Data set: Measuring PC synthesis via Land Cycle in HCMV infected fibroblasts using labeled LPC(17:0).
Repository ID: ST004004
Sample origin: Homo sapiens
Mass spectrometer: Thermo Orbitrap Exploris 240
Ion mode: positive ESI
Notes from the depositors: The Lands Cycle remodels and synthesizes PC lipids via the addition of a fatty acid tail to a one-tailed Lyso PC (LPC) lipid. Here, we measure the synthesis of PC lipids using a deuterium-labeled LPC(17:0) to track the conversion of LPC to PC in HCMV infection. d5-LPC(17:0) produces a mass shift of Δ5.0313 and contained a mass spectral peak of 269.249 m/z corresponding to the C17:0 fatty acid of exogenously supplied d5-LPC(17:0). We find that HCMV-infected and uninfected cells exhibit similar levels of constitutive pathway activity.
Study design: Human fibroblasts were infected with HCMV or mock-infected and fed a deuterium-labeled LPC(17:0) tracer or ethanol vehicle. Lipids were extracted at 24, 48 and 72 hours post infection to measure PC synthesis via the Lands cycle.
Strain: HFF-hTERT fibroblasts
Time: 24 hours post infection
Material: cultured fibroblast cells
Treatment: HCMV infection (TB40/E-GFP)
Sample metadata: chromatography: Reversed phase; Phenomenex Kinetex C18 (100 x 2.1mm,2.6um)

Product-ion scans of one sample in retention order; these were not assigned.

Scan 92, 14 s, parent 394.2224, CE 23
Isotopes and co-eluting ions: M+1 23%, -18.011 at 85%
68.952	722
109.147	742
224.015	764
277.900	779
284.814	999

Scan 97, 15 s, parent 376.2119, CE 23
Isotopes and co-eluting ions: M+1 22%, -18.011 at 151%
69.998	142
88.978	187
94.914	141
161.904	150
195.889	142
202.078	999
228.968	163
254.887	146
334.264	140
337.886	145
350.809	154

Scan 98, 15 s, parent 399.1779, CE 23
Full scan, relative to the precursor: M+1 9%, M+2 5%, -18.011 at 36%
59.981	20
61.027	20
95.019	23
97.093	23
201.236	21
202.078	114
203.086	29
212.898	22
232.133	24
399.178	999

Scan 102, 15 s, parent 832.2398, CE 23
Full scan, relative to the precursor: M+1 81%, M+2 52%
154.952	96
202.078	402
221.083	186
226.177	94
228.969	124
239.095	131
251.264	113
281.052	144
299.062	264
355.070	999
359.026	101
429.089	215
522.756	96
676.662	93

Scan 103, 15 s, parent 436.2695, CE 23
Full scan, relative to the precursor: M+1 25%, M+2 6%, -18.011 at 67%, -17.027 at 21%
64.980	185
91.879	191
202.078	999
228.966	362

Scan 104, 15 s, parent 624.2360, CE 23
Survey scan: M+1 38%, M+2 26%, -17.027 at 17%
81.369	171
154.033	232
202.078	999
474.786	205

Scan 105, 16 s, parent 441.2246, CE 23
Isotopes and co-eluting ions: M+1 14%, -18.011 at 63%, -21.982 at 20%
75.912	34
77.086	40
90.047	35
97.919	34
99.922	33
114.133	33
133.166	37
149.111	33
160.014	39
202.078	252
388.078	44
441.225	999

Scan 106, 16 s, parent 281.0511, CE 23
108.871	188
202.078	999
281.051	705

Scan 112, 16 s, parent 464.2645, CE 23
139.026	171
140.039	172
201.143	170
202.077	999
217.086	156

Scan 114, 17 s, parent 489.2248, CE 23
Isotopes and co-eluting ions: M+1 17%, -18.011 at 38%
154.997	55
172.798	57
347.166	51
374.950	64
418.998	70
428.880	58
489.225	999

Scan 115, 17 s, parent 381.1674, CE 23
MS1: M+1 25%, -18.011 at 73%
78.025	46
140.948	45
233.867	46
381.167	999

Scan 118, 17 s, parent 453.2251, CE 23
62.151	255
67.046	280
73.346	265
77.290	244
79.678	253
80.117	228
103.594	244
115.385	226
129.655	250
137.193	219
207.224	250
228.593	271
287.605	244
453.225	999

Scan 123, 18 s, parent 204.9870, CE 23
48.896	99
50.006	92
88.978	231
115.030	92
136.048	118
143.070	102
162.898	107
201.851	123
201.914	111
204.987	999

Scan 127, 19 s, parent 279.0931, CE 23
51.685	50
54.880	54
66.408	60
66.422	50
74.585	58
145.037	55
157.794	52
172.325	52
222.699	59
228.999	54
279.093	999

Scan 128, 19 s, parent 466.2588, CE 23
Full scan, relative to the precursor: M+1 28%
82.902	949
126.858	970
234.271	969
317.702	942
372.650	999
409.368	870

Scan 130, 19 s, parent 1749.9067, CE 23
202.089	999
212.702	624
244.903	618
485.557	685
510.839	749
652.287	613
670.996	739
762.076	652
818.514	656
905.828	745
1425.032	761
1478.118	718
1577.578	925
1597.012	660

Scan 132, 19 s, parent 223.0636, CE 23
53.978	134
59.922	142
200.851	172
223.064	999

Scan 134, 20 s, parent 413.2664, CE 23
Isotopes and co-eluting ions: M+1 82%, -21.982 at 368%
92.910	147
134.923	125
202.089	255
204.221	117
228.974	131
240.135	141
256.811	138
360.858	136
388.993	126
413.266	999

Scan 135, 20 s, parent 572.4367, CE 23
64.957	817
89.063	764
164.881	795
295.785	957
308.370	740
403.273	999

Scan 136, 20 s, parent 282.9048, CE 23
93.006	907
103.973	963
133.835	999

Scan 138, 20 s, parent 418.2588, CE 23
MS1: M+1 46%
97.073	848
149.966	789
154.905	907
165.862	828
169.048	785
248.034	769
285.144	902
286.251	890
369.296	999

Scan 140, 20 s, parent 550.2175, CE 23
64.058	633
228.960	972
228.973	999
237.264	632
271.945	591
291.755	560
300.807	557

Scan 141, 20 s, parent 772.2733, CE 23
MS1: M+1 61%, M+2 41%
88.978	926
114.037	681
128.122	619
228.965	999
289.882	802
329.119	660
375.088	659
530.013	641

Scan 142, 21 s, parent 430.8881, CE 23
81.001	886
96.922	876
136.001	859
210.008	903
264.219	787
360.030	999
371.768	927
407.247	951

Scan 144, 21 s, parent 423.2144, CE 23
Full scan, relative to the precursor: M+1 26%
52.539	43
54.480	47
88.978	51
89.315	44
135.586	49
138.251	46
220.353	56
221.012	47
239.495	45
293.385	50
423.214	999

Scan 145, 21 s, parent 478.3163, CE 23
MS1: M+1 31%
91.028	846
98.007	856
99.868	873
108.046	862
109.961	741
207.128	919
211.826	874
212.222	999
267.837	904
301.165	742

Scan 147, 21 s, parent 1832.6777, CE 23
151.460	647
179.978	577
184.024	627
202.089	999
244.101	633
296.844	671
621.581	579
1066.588	659
1405.291	602

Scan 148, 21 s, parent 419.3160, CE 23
180.793	782
224.964	847
349.763	851
392.401	999

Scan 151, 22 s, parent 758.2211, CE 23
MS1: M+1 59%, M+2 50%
149.045	94
167.056	107
221.085	166
225.043	81
228.965	92
239.096	249
281.051	456
299.062	999
341.019	174
355.070	481
359.029	282
415.037	557
429.089	621
503.108	612

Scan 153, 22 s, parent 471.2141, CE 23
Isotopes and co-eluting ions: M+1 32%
84.064	144
108.936	152
115.139	140
118.873	162
253.925	139
459.752	144
471.215	999

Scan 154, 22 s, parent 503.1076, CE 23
84.869	386
143.162	381
153.830	394
156.202	469
228.971	384
240.223	427
281.052	658
299.062	999
360.149	480
375.461	436
415.037	964

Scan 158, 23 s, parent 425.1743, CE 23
68.921	198
137.869	190
197.038	195
202.090	417
202.839	185
297.158	191
303.327	257
425.175	999

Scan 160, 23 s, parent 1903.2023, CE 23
159.559	933
164.587	907
191.234	986
259.872	857
492.622	844
878.242	999
918.630	882
1293.630	948

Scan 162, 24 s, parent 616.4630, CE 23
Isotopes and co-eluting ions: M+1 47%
83.996	729
84.896	826
88.978	999
124.863	744
228.960	802

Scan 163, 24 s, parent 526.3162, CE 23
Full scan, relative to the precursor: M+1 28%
63.989	451
83.983	358
94.863	397
124.114	351
228.960	999
228.975	729

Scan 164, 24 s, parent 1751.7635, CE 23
167.769	309
172.465	263
173.530	255
202.089	603
228.969	999
334.320	293
353.919	252
359.276	266
664.196	292
686.154	290
751.120	275
945.530	279

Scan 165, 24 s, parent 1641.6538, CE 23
168.471	247
176.812	238
228.965	999
264.509	219
380.159	249
488.071	260
612.884	251
624.385	281
845.958	283

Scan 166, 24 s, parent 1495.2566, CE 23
202.089	999
205.759	566
394.410	523
478.804	628
670.973	467

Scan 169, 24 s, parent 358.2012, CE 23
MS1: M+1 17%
87.030	997
109.074	804
358.203	999

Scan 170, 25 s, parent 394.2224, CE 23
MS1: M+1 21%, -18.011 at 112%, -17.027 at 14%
54.047	699
88.978	909
159.005	734
187.905	729
228.965	999
237.967	879

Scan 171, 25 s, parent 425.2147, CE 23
72.950	246
74.933	236
257.145	227
265.901	225
414.996	323
425.215	999

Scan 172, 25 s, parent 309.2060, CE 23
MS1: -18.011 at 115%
56.284	826
57.052	842
59.360	999
63.228	893
69.174	840
70.424	993
87.699	792
110.182	937
180.969	792

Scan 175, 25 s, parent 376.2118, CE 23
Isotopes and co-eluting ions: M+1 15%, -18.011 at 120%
86.011	819
88.978	999
179.082	705
246.146	709
314.966	704

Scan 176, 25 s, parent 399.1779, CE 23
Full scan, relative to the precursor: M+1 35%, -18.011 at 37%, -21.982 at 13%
53.002	23
67.044	17
93.039	20
110.048	20
150.063	18
324.160	18
392.884	21
399.178	999

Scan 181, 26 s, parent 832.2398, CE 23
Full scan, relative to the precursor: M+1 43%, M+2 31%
194.052	78
239.095	153
277.859	95
281.053	110
299.062	332
355.070	999
429.089	190
435.951	92
503.109	100
607.355	84
629.339	81
711.731	91

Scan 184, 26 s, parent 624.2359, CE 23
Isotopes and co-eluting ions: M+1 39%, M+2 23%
67.088	805
72.019	754
88.978	839
154.889	999
167.877	667
539.886	732
586.959	819

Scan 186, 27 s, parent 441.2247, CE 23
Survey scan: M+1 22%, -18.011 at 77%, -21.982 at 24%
55.087	32
117.987	34
164.070	30
285.045	39
317.950	32
330.242	36
344.815	33
396.059	38
441.225	999

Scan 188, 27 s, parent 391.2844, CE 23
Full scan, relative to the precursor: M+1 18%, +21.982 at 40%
60.044	652
61.997	650
88.978	999
138.918	585
228.968	734

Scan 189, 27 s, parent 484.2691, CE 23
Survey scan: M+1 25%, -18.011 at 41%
180.856	263
202.089	479
228.968	394
281.875	292
389.708	272
473.672	277
484.275	999

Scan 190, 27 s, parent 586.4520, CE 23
75.967	520
83.114	527
99.081	546
184.875	493
202.090	999
407.395	534
442.717	552

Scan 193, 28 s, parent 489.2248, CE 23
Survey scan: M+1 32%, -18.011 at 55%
60.989	51
141.821	45
176.147	45
260.768	49
288.082	46
301.818	45
329.282	45
343.662	51
374.019	47
393.812	49
481.904	45
489.225	999

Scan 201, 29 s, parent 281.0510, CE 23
98.186	317
103.527	397
161.214	368
219.501	305
228.963	459
281.051	999

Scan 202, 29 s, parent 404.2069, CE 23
51.590	798
54.786	900
54.880	999
61.353	744
62.535	747
73.389	785
92.224	872
142.220	797
198.689	776
274.935	893
299.844	797

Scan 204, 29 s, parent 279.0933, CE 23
51.390	50
53.787	60
65.651	62
86.117	53
89.749	49
100.030	54
279.093	999

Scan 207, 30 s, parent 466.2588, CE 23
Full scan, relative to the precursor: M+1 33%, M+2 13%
110.998	941
175.125	838
192.013	999
196.118	812
228.968	865
255.181	791

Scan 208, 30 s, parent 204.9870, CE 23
88.978	162
176.991	100
202.078	752
203.081	96
204.987	999

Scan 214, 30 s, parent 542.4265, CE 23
120.009	169
143.819	168
154.354	198
202.078	999

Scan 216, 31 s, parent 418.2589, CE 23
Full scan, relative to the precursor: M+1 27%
62.188	171
66.468	193
119.703	191
202.078	999
256.790	177
400.985	168

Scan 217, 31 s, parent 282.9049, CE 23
50.060	149
69.944	195
71.096	172
71.906	160
115.927	154
181.175	174
202.078	999
251.983	159

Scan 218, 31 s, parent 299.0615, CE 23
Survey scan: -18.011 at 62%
55.010	171
82.966	145
89.927	143
202.078	999
225.128	203
228.966	701
272.209	153
278.908	176

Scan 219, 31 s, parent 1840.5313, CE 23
202.078	999
245.124	173
305.051	203
539.155	179
624.385	209
750.712	169
751.167	168

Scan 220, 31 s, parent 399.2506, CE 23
59.893	142
75.069	141
115.125	161
123.914	137
189.884	217
202.078	999
205.149	157
229.285	181
251.143	154

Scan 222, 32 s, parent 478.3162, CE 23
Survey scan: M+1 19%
60.977	163
202.078	999
235.798	177
347.194	163
352.346	164
465.333	195

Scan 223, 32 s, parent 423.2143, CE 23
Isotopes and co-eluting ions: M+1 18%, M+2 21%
112.922	45
154.014	56
202.078	298
203.082	60
206.246	55
283.172	51
367.332	46
375.790	59
400.914	49
406.220	59
423.214	999

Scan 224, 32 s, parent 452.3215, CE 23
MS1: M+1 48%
55.910	159
88.978	182
182.879	142
202.078	999
421.458	157

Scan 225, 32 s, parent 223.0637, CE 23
70.067	164
81.017	203
134.892	162
202.078	874
203.082	207
223.064	999

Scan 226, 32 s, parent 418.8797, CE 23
140.018	145
147.953	163
189.979	164
202.078	999
338.347	156

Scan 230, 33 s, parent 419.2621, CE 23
169.117	512
226.968	490
228.966	999
330.782	466
398.074	475
404.689	467

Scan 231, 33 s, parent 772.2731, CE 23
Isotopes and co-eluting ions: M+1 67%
80.948	999
207.077	813
211.205	839
255.843	760
263.235	771
463.535	829

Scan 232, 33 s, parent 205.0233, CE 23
88.978	127
191.235	86
205.023	999

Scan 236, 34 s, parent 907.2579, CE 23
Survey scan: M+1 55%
107.967	999
230.957	591
306.075	592
438.868	671
755.538	615
840.228	745

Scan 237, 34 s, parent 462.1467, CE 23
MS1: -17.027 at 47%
63.009	945
70.947	919
374.296	999
411.273	973

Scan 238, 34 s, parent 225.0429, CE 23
86.013	221
88.978	274
225.043	999

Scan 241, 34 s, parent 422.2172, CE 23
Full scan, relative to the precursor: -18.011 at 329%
88.978	941
124.829	811
126.871	798
299.033	999
362.821	859

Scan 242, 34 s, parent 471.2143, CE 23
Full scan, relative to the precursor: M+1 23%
183.990	154
186.995	138
228.971	539
267.806	151
324.827	152
410.104	158
471.213	999

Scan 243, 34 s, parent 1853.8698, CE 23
202.089	727
228.957	792
228.972	999
275.213	361
302.656	409
354.350	405
403.107	469
500.052	397
521.329	403
564.450	422
612.310	389
698.578	455
927.872	409
1032.388	419

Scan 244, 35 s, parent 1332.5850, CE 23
164.916	419
182.776	512
202.089	999
286.041	523
335.196	521
367.940	483
566.403	502
908.488	476
950.966	532

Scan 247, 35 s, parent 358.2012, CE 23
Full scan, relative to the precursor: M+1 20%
50.973	726
102.984	832
215.752	733
233.849	767
358.204	999

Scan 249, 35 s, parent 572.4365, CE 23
94.890	999
198.790	895
207.106	958
224.904	880
564.791	912

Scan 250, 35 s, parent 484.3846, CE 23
59.981	808
71.893	932
77.043	840
98.974	901
102.053	999
133.077	966
177.113	825
246.980	821
258.709	962
384.347	886
406.926	877
410.374	812

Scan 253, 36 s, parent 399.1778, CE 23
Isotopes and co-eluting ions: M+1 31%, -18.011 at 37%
100.003	16
204.817	23
228.969	23
317.727	20
349.360	21
390.431	23
399.178	999

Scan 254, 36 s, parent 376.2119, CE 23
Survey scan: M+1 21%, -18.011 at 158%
52.452	751
52.580	612
69.301	679
69.520	683
69.790	734
88.978	999
111.497	788
118.767	659
140.372	678
142.593	743
161.983	638
236.383	749
376.209	717

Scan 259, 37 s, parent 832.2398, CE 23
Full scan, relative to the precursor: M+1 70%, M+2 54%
163.843	98
175.148	97
202.089	171
228.967	154
239.095	131
261.793	111
281.052	110
298.307	107
299.062	443
355.070	999
415.037	127
445.031	100
528.061	107
766.896	105

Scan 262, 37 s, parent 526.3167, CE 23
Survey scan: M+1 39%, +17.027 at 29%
75.042	838
132.850	860
190.214	873
209.813	999
226.146	835
229.253	802
240.246	874

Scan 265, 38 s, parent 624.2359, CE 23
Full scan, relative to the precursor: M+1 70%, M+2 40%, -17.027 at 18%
95.133	465
104.982	489
202.089	999
228.964	676
240.818	440
291.238	527
417.067	482
581.802	616

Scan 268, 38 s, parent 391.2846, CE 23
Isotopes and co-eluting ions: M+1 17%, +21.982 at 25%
97.913	516
181.179	500
202.090	999
215.952	537

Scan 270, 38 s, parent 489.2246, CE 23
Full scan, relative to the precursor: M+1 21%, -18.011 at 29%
108.922	49
427.164	61
475.131	48
489.225	999

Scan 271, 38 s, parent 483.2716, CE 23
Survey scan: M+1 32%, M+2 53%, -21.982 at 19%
58.014	836
62.886	799
130.001	999
144.177	897
374.855	967

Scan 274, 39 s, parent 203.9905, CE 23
78.022	161
203.991	999

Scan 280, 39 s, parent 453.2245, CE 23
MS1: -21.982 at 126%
52.025	241
59.944	229
101.057	195
213.128	239
270.022	184
437.226	224
453.224	999

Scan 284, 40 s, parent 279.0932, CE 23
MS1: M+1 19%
57.085	58
70.938	63
71.090	61
124.024	59
144.820	53
198.170	53
202.089	127
279.093	999
